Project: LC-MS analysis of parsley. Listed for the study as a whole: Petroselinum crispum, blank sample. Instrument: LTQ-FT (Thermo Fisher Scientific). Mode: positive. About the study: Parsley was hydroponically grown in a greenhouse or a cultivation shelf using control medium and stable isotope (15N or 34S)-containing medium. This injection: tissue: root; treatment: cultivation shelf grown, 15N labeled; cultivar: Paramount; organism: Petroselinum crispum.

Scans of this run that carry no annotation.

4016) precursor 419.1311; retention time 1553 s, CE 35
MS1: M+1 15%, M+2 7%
[135.0519,469]
[137.0153,219]
[153.0033,1472]
[170.0238,124]
[171.1067,2451]
[261.1003,103]
[303.2225,255]
[333.1813,2854]
[339.1863,748]
[340.2190,109]
[356.1216,171]
[357.1744,3953]
[375.1828,10000]
[383.2889,140]
[401.2791,5400]

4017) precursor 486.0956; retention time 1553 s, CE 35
[337.0645,318]
[355.1515,10000]
[356.1347,1664]
[467.2179,607]
[468.2080,169]

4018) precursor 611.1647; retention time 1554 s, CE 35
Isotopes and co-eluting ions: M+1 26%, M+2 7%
[319.1197,2671]
[320.2478,340]
[429.2509,139]
[449.1478,10000]
[450.2355,1724]
[477.1636,130]
[481.1122,835]
[482.1342,129]
[535.2205,136]
[593.2209,242]

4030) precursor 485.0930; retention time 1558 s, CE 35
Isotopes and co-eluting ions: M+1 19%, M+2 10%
[337.0706,307]
[355.1161,10000]
[356.1210,1968]
[467.2168,726]
[468.2657,193]

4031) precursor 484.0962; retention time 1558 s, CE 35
[336.2202,229]
[337.2133,154]
[354.1143,10000]
[355.1520,2810]
[466.1773,921]

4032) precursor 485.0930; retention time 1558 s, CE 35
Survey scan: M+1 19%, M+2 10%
[200.9803,144]
[337.2498,122]
[338.1228,243]
[339.1911,435]
[355.1598,3972]
[356.1848,10000]
[357.1184,8208]
[468.2140,835]
[469.2237,666]

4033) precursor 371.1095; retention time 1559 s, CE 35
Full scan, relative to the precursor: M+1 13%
[163.0756,589]
[191.0965,687]
[203.0651,246]
[208.9899,10000]
[215.2062,269]
[225.1176,181]
[239.2349,367]
[240.1321,196]
[241.1275,148]
[325.1090,172]
[328.1965,122]
[353.2022,400]
[355.2032,164]

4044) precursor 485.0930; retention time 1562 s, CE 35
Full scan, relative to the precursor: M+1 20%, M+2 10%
[201.0593,111]
[233.1171,116]
[337.0574,409]
[354.3120,1460]
[355.1409,10000]
[466.3268,135]
[467.1997,696]

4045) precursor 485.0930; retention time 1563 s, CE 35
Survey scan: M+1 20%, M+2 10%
[233.0656,107]
[337.1016,320]
[355.1306,10000]
[356.1289,2211]
[467.2090,688]
[468.2472,245]

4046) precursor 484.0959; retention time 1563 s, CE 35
[336.0482,313]
[337.1558,158]
[354.1237,10000]
[355.1497,2742]
[466.2084,872]

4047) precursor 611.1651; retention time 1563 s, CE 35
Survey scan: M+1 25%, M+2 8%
[319.2294,2344]
[429.0662,124]
[448.1466,1064]
[449.1753,10000]
[480.5550,163]
[481.2104,779]
[535.2646,222]
[593.2622,278]

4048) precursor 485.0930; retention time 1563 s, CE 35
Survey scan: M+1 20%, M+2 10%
[201.0366,120]
[337.0432,106]
[338.1036,251]
[339.0647,284]
[355.1214,4070]
[356.1621,10000]
[357.1174,6880]
[468.2123,883]
[469.2868,631]

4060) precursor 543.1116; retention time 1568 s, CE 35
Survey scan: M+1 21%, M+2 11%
[233.0269,692]
[290.9920,110]
[308.3207,237]
[309.0933,1180]
[319.1282,559]
[336.2385,1539]
[337.0918,10000]
[338.1823,140]
[395.2293,139]
[412.1570,1312]
[413.1157,7632]
[524.4714,339]
[525.2576,1196]

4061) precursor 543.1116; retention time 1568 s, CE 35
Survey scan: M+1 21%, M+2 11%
[233.1134,618]
[309.0922,1041]
[310.1724,210]
[319.0850,409]
[320.1437,113]
[337.0605,10000]
[338.0650,1967]
[339.1514,102]
[413.1125,8262]
[414.1130,1786]
[525.2120,1149]
[526.2303,354]

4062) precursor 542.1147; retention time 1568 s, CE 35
[232.0999,490]
[233.1863,666]
[308.0908,1019]
[309.1803,751]
[318.1332,360]
[319.2021,496]
[336.0414,10000]
[337.0435,6245]
[394.2068,102]
[412.0291,9922]
[413.1224,2368]
[466.1260,174]
[523.3916,174]
[524.2607,1824]

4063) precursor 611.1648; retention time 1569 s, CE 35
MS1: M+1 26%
[318.2582,240]
[319.1105,2886]
[373.2373,112]
[429.0363,132]
[448.1887,1068]
[449.1796,10000]
[480.6559,214]
[481.2928,637]
[535.2710,193]
[593.1671,372]

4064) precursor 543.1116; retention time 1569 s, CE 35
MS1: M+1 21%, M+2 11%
[183.1288,140]
[233.0446,728]
[234.1301,342]
[235.1554,399]
[309.1559,457]
[310.2214,841]
[311.1934,1163]
[319.1453,272]
[320.1884,359]
[321.1660,499]
[337.1830,5732]
[338.1401,8970]
[339.1135,10000]
[340.2554,123]
[397.1497,131]
[413.0742,3035]
[414.1423,8657]
[415.1188,7861]
[468.2170,151]
[469.1077,148]
[526.2653,1742]
[527.2318,1416]

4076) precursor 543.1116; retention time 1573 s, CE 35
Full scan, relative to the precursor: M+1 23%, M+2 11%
[233.1534,611]
[308.3630,227]
[309.1957,1257]
[319.0558,604]
[336.3187,1548]
[337.0996,10000]
[395.1550,121]
[412.3278,1921]
[413.1202,7534]
[414.2019,107]
[467.0939,123]
[524.2197,248]
[525.3411,1231]

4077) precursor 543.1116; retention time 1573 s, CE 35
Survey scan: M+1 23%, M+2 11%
[233.0690,503]
[234.0239,125]
[309.0652,861]
[310.1550,231]
[319.0660,398]
[320.1886,149]
[337.0734,10000]
[338.0544,2448]
[339.1277,146]
[413.1125,9312]
[414.1935,2101]
[467.2496,101]
[525.2245,1025]
[526.3102,527]

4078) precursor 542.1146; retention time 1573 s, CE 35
[232.0457,352]
[233.1224,704]
[308.0703,1229]
[309.1273,801]
[318.3069,343]
[319.2350,367]
[336.0385,9932]
[337.1285,6157]
[394.1542,112]
[412.0804,10000]
[413.1252,2089]
[478.1279,144]
[523.1837,155]
[524.3018,1937]

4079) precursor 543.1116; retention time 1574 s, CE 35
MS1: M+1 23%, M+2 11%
[183.0714,164]
[233.1192,556]
[235.1748,235]
[309.1328,413]
[310.2005,456]
[311.1831,980]
[319.1502,158]
[320.1354,208]
[321.1253,616]
[337.0690,2683]
[338.1313,4087]
[339.1411,10000]
[340.0955,103]
[413.0797,1438]
[414.1174,4126]
[415.1096,7729]
[451.2318,107]
[469.2488,143]
[526.3417,762]
[527.3476,1261]

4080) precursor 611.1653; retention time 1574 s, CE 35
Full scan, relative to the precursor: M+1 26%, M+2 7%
[318.0869,281]
[319.1332,2864]
[429.1955,124]
[431.1960,106]
[448.2980,1517]
[449.1567,10000]
[481.1848,709]
[535.3627,150]
[593.3093,302]

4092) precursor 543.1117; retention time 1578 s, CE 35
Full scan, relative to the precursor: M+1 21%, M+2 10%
[233.0396,668]
[308.2440,147]
[309.1665,1321]
[318.2742,110]
[319.1409,583]
[336.3071,1498]
[337.1148,10000]
[338.1573,124]
[395.0826,110]
[412.2454,1514]
[413.1237,6987]
[414.2197,120]
[467.0320,110]
[524.3156,228]
[525.3089,1149]

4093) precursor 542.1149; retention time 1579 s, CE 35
[231.9792,584]
[233.0817,701]
[308.0342,1201]
[309.1768,929]
[318.1702,357]
[319.0665,348]
[336.0508,10000]
[337.1285,6357]
[394.2049,206]
[411.3779,961]
[412.1474,9106]
[413.1033,2233]
[466.1366,233]
[477.2994,116]
[478.5576,112]
[523.2166,431]
[524.3326,1466]

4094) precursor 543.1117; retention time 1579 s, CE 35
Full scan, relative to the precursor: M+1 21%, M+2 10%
[183.1008,112]
[232.9602,574]
[234.0583,106]
[309.1174,1081]
[310.1595,305]
[319.1251,457]
[320.1443,175]
[337.0391,10000]
[338.0825,2930]
[339.0891,234]
[395.1241,128]
[413.0707,8691]
[414.0887,2871]
[479.1055,108]
[525.3118,1277]
[526.2092,467]

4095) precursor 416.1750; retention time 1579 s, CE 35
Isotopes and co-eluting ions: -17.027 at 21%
[145.0192,159]
[163.0768,474]
[198.9876,119]
[215.0213,272]
[222.9251,346]
[239.9798,182]
[254.1915,114]
[303.0015,250]
[319.9519,338]
[320.8702,6455]
[338.8999,10000]
[356.2887,209]
[370.0200,294]
[370.9603,114]
[397.4391,355]
[399.1808,363]

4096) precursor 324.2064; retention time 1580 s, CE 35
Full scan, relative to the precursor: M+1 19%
[212.1499,278]
[268.1695,10000]

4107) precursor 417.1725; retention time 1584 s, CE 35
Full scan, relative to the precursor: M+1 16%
[144.9618,158]
[163.0072,473]
[222.9371,222]
[229.0085,119]
[240.9474,119]
[269.2295,165]
[287.2675,747]
[302.9585,415]
[320.1954,865]
[320.9365,5400]
[322.0207,402]
[338.3218,2179]
[338.9603,10000]
[340.0074,1044]
[357.2192,268]
[371.1452,262]
[380.2647,153]
[398.2344,395]
[398.9114,1543]
[399.9556,252]

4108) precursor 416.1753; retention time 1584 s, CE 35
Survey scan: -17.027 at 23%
[144.9364,108]
[162.9818,709]
[222.8263,329]
[249.0266,107]
[295.2444,104]
[302.8649,550]
[320.3111,812]
[320.9602,6357]
[338.2799,1304]
[338.9501,10000]
[356.1640,159]
[397.2933,297]

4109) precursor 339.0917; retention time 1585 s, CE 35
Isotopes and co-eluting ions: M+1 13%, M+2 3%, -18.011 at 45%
[126.8502,249]
[159.0528,1226]
[161.1009,224]
[162.9145,1870]
[177.0719,799]
[190.9546,258]
[219.1783,394]
[236.9823,498]
[247.0957,912]
[260.9018,518]
[279.1003,966]
[288.9705,223]
[292.9236,1273]
[295.1853,425]
[298.1197,303]
[303.0425,2207]
[308.9202,998]
[311.3101,439]
[321.1639,10000]
[324.2409,335]
[330.2659,771]
[333.3278,249]

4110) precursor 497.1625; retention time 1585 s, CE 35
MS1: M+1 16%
[145.0468,923]
[162.8878,2230]
[176.9053,1278]
[189.1268,941]
[207.1041,1592]
[231.1139,1056]
[249.0885,731]
[267.1383,7241]
[268.0583,1069]
[281.1938,563]
[284.8373,998]
[302.9715,4683]
[319.0801,662]
[320.1543,971]
[320.8889,10000]
[339.1606,5190]
[340.0634,593]
[356.9673,4026]
[367.0871,1503]
[383.2127,853]
[451.2274,548]
[479.1513,3064]

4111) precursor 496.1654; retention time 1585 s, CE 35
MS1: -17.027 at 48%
[144.9329,1963]
[162.8398,4500]
[177.0115,880]
[207.0119,1495]
[231.2195,1272]
[249.0812,1946]
[267.0844,7417]
[302.9741,5815]
[319.2897,1018]
[320.3083,3616]
[321.0344,10000]
[338.9366,5400]
[347.1997,1327]
[356.1652,6694]
[383.0788,897]
[405.4983,1022]
[406.8911,723]
[425.0680,1279]
[450.1475,822]
[477.4151,798]
[478.2789,1395]
[479.0181,1359]

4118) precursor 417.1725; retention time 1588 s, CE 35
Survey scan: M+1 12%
[145.0128,143]
[162.9628,442]
[223.0717,119]
[269.0727,284]
[287.2642,1088]
[302.7995,194]
[320.8548,4736]
[321.8900,467]
[337.3339,127]
[338.8805,10000]
[339.9806,917]
[357.0645,177]
[371.1227,351]
[398.6815,1388]
[401.9287,132]

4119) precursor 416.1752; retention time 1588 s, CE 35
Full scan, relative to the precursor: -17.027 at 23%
[126.8883,116]
[145.0173,117]
[162.8252,456]
[208.2514,168]
[215.1249,202]
[229.2382,149]
[302.6765,383]
[320.3239,1193]
[320.9642,4727]
[327.1659,118]
[337.2876,241]
[338.3426,1106]
[339.0298,10000]
[350.0312,162]
[351.1407,183]
[356.1632,181]
[370.4045,159]
[385.3969,119]
[395.7025,114]
[397.8333,555]
[398.8130,1025]
[406.4934,468]

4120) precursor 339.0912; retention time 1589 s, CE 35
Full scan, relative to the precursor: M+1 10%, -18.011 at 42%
[127.0168,309]
[158.9906,776]
[162.9376,2764]
[176.9180,888]
[191.0904,508]
[203.0352,1360]
[205.0305,498]
[207.2043,342]
[208.9039,463]
[247.0936,381]
[260.8692,853]
[274.9120,378]
[277.0874,376]
[293.0396,1855]
[294.1646,313]
[294.9349,608]
[297.7248,864]
[303.1691,834]
[318.1379,828]
[320.3621,1702]
[321.1302,10000]
[329.7048,1080]

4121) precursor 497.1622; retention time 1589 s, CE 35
[162.9850,1786]
[207.1253,1897]
[258.0753,1050]
[260.7863,1049]
[267.2025,9751]
[268.0832,2045]
[303.0091,2111]
[320.7753,10000]
[335.1564,2292]
[338.9583,5337]
[349.1245,1694]
[356.2609,1104]
[357.2083,4836]
[363.3274,1140]
[365.1804,1166]
[382.8906,2220]
[405.6816,2046]
[432.3038,1107]
[443.3846,1370]
[451.1475,1631]
[478.2616,2419]
[479.2845,6885]

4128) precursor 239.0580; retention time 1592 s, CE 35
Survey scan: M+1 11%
[83.0442,178]
[100.9650,529]
[133.0152,476]
[150.9462,161]
[193.0752,142]
[221.0129,10000]

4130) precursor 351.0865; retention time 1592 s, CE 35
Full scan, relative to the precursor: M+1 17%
[170.9333,1322]
[188.9694,10000]
[333.2280,215]

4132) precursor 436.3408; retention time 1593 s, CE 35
[149.0288,650]
[162.1661,160]
[167.0290,181]
[227.1324,231]
[259.0449,170]
[261.0901,414]
[261.8027,131]
[288.1406,135]
[299.2875,143]
[310.0739,135]
[316.0535,269]
[346.1539,147]
[350.2973,187]
[355.2016,135]
[360.2012,245]
[386.7571,275]
[391.1966,10000]
[392.3158,494]
[395.0895,295]
[402.1923,255]
[418.4254,792]
[427.2198,134]

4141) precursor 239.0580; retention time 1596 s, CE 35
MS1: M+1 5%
[83.0135,150]
[101.0428,606]
[133.0072,529]
[151.0367,158]
[221.0128,10000]

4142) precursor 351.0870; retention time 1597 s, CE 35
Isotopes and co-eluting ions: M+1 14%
[170.9967,1331]
[188.9944,10000]
[333.3393,120]

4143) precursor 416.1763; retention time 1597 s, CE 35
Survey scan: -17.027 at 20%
[144.9799,247]
[163.0927,486]
[222.8004,288]
[240.9695,262]
[247.2508,161]
[254.9249,497]
[269.2691,164]
[287.0863,304]
[302.8140,182]
[320.8889,9531]
[322.0248,640]
[327.1135,247]
[329.1362,289]
[332.9168,169]
[338.2006,1037]
[338.9082,10000]
[340.0106,1615]
[352.2907,159]
[360.9247,303]
[373.3705,200]
[399.1650,1630]
[410.4349,366]

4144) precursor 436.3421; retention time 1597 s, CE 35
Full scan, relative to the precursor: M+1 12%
[149.0805,398]
[155.0148,108]
[181.2348,203]
[287.3430,211]
[288.1523,168]
[306.0756,102]
[307.0750,203]
[315.1791,230]
[316.2834,114]
[332.1730,131]
[335.6997,211]
[339.9915,210]
[347.2568,186]
[348.2042,428]
[364.1911,145]
[384.1995,100]
[391.0578,10000]
[392.1899,136]
[393.2071,259]
[413.8391,107]
[418.0079,888]

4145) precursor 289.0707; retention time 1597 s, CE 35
[156.9496,10000]
[198.9598,196]
[270.1499,105]
[271.1642,741]

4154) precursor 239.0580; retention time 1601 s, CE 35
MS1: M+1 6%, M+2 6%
[82.9535,175]
[100.9646,549]
[132.9899,584]
[151.0043,173]
[221.0002,10000]

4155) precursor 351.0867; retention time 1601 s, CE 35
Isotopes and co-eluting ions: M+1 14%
[170.9337,1229]
[188.9869,10000]
[333.2725,133]

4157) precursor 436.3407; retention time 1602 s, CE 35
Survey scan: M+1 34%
[149.1176,633]
[167.0156,178]
[205.1638,111]
[235.8403,124]
[260.8226,341]
[274.0573,112]
[279.0387,561]
[304.1091,149]
[307.2614,247]
[315.1697,373]
[329.8700,123]
[345.2602,117]
[351.4000,170]
[360.0217,193]
[369.7484,359]
[391.1569,10000]
[392.3974,334]
[414.4747,149]
[418.0089,684]
[419.0183,250]
[427.3842,171]
[429.7204,191]

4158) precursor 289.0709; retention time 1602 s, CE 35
[156.0941,348]
[156.9640,10000]
[161.1373,112]
[163.1367,113]
[185.1722,153]
[199.0072,233]
[245.0736,218]
[247.9905,153]
[270.9989,1239]
[280.2228,123]

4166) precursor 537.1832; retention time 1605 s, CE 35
[151.1664,687]
[163.0455,2373]
[181.1154,1484]
[204.9168,651]
[216.8211,862]
[305.0775,697]
[320.8998,1611]
[339.0160,1293]
[361.1460,3037]
[375.1453,2330]
[383.1151,916]
[394.7707,940]
[407.2040,10000]
[415.0952,744]
[461.3413,731]
[465.3493,1115]
[469.2513,678]
[473.1732,991]
[491.3141,884]
[492.3047,984]
[518.9861,3022]
[527.9733,1125]

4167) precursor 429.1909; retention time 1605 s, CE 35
[169.1912,103]
[215.1295,10000]
[267.0624,279]
[295.0701,553]
[303.1291,126]
[313.1457,2817]
[327.1511,144]
[353.1140,275]
[383.3334,139]
[398.3138,108]
[411.2347,1404]
[419.8678,154]

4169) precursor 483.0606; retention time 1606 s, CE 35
[168.9464,276]
[170.0663,231]
[236.1490,500]
[301.0159,228]
[301.8210,294]
[321.2044,607]
[353.1683,298]
[367.2962,735]
[407.1903,285]
[416.1045,244]
[422.7153,342]
[437.1393,379]
[438.1925,463]
[440.1075,515]
[446.6816,485]
[447.3482,260]
[453.0410,312]
[455.2748,249]
[459.9453,216]
[462.6576,303]
[464.4796,1354]
[465.2177,10000]

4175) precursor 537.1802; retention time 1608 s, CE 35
[163.1755,2457]
[180.9228,1414]
[226.9376,1897]
[321.0129,5894]
[339.0755,5938]
[350.9709,1545]
[357.1023,2491]
[360.3253,2411]
[361.1857,2737]
[375.1967,3723]
[404.1776,1577]
[405.1255,1425]
[407.1738,10000]
[409.2454,1713]
[492.4225,3997]
[493.0302,1813]
[500.5139,3208]
[514.1599,2683]
[518.6739,2529]
[519.3198,7197]
[525.6846,2795]
[528.9724,2905]

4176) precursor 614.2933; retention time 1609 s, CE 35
[206.9517,727]
[233.1366,848]
[291.0709,1385]
[309.1633,704]
[319.2312,1517]
[336.1890,10000]
[337.0127,4565]
[368.2252,1301]
[444.3141,950]
[451.4998,700]
[464.4073,811]
[466.2358,1125]
[472.3007,800]
[481.0914,1768]
[484.3510,3328]
[496.4688,797]
[497.3564,4304]
[508.2352,662]
[577.1951,905]
[595.6380,2067]
[596.4083,3804]
[605.6847,1570]

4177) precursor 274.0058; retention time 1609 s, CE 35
[141.1088,4631]
[142.1131,1646]
[157.0015,1069]
[162.9680,1606]
[172.0631,1633]
[189.1385,1272]
[201.0347,2042]
[209.1235,1979]
[213.1074,1643]
[217.1245,1226]
[228.1266,4397]
[229.2645,5405]
[230.1458,3650]
[231.1555,1324]
[232.8364,10000]
[237.1057,3462]
[239.2156,2396]
[240.0634,2668]
[246.1590,6177]
[255.1804,7344]
[256.0532,9014]
[264.7794,3008]

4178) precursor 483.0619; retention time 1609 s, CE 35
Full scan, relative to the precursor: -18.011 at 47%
[150.9180,235]
[265.8568,277]
[284.0874,300]
[319.8995,300]
[321.1364,440]
[331.2475,239]
[332.1387,269]
[334.9644,635]
[341.8214,225]
[345.1774,261]
[353.2935,629]
[362.3926,267]
[367.3265,1257]
[381.3055,235]
[395.2719,505]
[418.3618,410]
[437.2917,241]
[438.1665,366]
[439.2101,324]
[447.1967,249]
[464.4719,1166]
[465.1540,10000]

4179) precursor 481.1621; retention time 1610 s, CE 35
[150.9735,2328]
[169.0189,6895]
[193.1148,1763]
[210.9217,1489]
[235.1640,3032]
[247.0993,2229]
[258.7844,1256]
[264.9955,10000]
[283.0401,2805]
[295.0230,1542]
[301.2111,2365]
[315.2924,1420]
[319.1159,1570]
[330.1188,3120]
[330.8284,5312]
[333.0444,1665]
[348.0876,1163]
[349.2310,1871]
[351.2045,1760]
[421.3781,1200]
[444.9454,1235]
[463.2621,4958]

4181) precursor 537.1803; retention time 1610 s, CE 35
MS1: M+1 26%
[180.9783,1819]
[307.1352,1321]
[320.8083,4602]
[338.8608,3491]
[361.1302,4004]
[363.3148,1222]
[375.4392,1838]
[402.4232,1381]
[403.4115,2947]
[407.2592,10000]
[421.4316,1332]
[436.4875,1437]
[439.4826,1316]
[462.4641,1729]
[463.3762,1387]
[473.4903,1862]
[491.1213,1801]
[492.4187,5283]
[493.3796,2795]
[501.1794,2185]
[519.2031,9980]
[527.3902,1912]

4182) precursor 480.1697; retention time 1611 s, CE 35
[151.1275,1223]
[169.0733,8027]
[193.1869,1639]
[235.2095,2605]
[247.1667,2344]
[258.9185,964]
[265.0448,10000]
[283.0847,2502]
[295.0379,1761]
[313.0988,1134]
[315.1785,1515]
[319.1781,2766]
[330.9464,3862]
[333.1707,2410]
[349.0556,2397]
[405.1828,1116]
[419.1582,950]
[427.1516,1225]
[436.3277,995]
[445.3189,1237]
[462.7170,2435]
[463.4566,3054]

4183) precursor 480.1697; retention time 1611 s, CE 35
[151.0682,1554]
[169.0214,10000]
[193.0980,2439]
[235.1467,4929]
[247.1977,2605]
[258.7218,2386]
[265.0255,9351]
[283.0829,5493]
[294.9740,1940]
[300.8838,6167]
[312.2521,1349]
[318.2432,2379]
[330.1122,2177]
[330.9089,3394]
[348.3979,2203]
[349.2901,1138]
[363.1479,2349]
[389.9127,1516]
[435.2474,5244]
[436.1916,3284]
[461.3130,2457]
[462.1769,2198]

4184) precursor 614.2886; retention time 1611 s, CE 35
[206.8329,1044]
[232.1943,1858]
[232.9949,1066]
[241.1044,1112]
[271.9926,1332]
[308.2025,1605]
[309.1467,1698]
[319.1841,1085]
[336.2103,10000]
[337.1674,8496]
[392.0997,2186]
[451.4200,2590]
[452.2361,1453]
[461.0495,1434]
[467.1228,1351]
[477.2380,1631]
[483.8710,2842]
[495.2809,1156]
[568.0425,4019]
[595.3389,3523]
[596.4130,6230]
[607.5162,981]

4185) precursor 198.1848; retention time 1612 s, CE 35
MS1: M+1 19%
[66.9652,1353]
[69.0058,4841]
[71.9908,1499]
[78.9766,2213]
[80.9454,5117]
[83.0079,9048]
[86.0363,1927]
[93.0374,4014]
[95.0620,4624]
[96.9818,10000]
[99.9880,3286]
[106.9590,5864]
[109.0421,1313]
[111.0811,4707]
[114.1089,2324]
[121.0868,5439]
[125.0027,1545]
[128.1166,2842]
[156.1610,1610]
[157.0155,2556]
[163.1384,1462]
[180.0639,3193]

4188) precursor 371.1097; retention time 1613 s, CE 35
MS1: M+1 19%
[163.1140,530]
[191.0906,757]
[206.9425,127]
[208.9747,10000]
[239.1854,145]
[254.9174,166]
[259.3038,128]
[270.8303,149]
[279.2792,175]
[294.7995,375]
[309.0924,118]
[321.7350,157]
[325.1140,179]
[328.4062,136]
[334.0142,116]
[334.9375,264]
[352.0149,235]
[353.0744,1416]
[355.1212,251]
[357.0232,238]
[361.4155,176]
[365.3916,130]

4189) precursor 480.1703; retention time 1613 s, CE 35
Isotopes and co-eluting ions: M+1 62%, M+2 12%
[151.0717,1982]
[169.0378,8066]
[189.0316,776]
[192.9817,1171]
[210.8140,1682]
[235.0227,5083]
[247.0823,4343]
[258.8281,2167]
[264.9346,10000]
[283.0271,3835]
[295.0738,2056]
[300.8629,3455]
[317.3101,1232]
[318.2585,825]
[330.1744,2373]
[330.9619,3782]
[348.2115,1373]
[415.3130,809]
[435.2666,3987]
[436.1705,1887]
[461.2813,2373]
[462.1648,1998]
